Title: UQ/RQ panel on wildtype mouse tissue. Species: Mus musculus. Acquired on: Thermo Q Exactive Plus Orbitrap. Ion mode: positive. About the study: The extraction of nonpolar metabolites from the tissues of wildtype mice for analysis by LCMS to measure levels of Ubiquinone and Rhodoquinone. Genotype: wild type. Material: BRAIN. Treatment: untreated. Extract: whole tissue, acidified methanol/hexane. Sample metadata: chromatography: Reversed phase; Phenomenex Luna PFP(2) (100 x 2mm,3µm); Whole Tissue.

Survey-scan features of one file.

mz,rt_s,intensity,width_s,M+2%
797.089,601,5.8e4,2,-
900.586,601,5.1e4,2,-
986.542,601,4.2e4,1,-
852.459,601,3.7e4,2,-
996.448,601,3.2e4,1,-
803.453,601,2.8e4,2,-
913.457,601,2.6e4,2,-
723.505,601,2.5e4,6,-
912.435,601,2.5e4,1,-
878.581,602,8.3e4,3,-
903.477,602,8.3e4,2,-
861.498,602,8.2e4,2,-
929.488,602,6.7e4,2,-
940.534,602,6.3e4,3,-
886.564,602,5.2e4,2,-
872.556,602,5.2e4,3,-
784.073,602,3.4e4,2,-
970.479,602,3.2e4,1,-
969.553,602,2.9e4,2,-
898.517,602,2.5e4,1,-
856.600,602,9.8e4,1,-
928.470,602,7.3e4,2,-
884.546,602,5.4e4,7,-
870.425,602,4.9e4,4,-
802.591,602,4.8e4,2,-
941.524,602,4.6e4,1,-
876.459,602,4.0e4,1,-
901.558,602,2.6e4,2,-
871.448,602,2.6e4,4,-
783.056,602,8.5e4,3,-
857.575,602,4.5e4,4,-
819.581,602,3.4e4,2,-
782.272,602,2.7e4,3,-
818.558,602,8.7e4,2,-
854.565,602,5.4e4,2,-
794.570,602,5.2e4,1,-
862.538,602,6.3e4,5,-
770.060,602,6.3e4,2,-
819.499,602,4.4e4,1,-
877.564,602,4.3e4,2,-
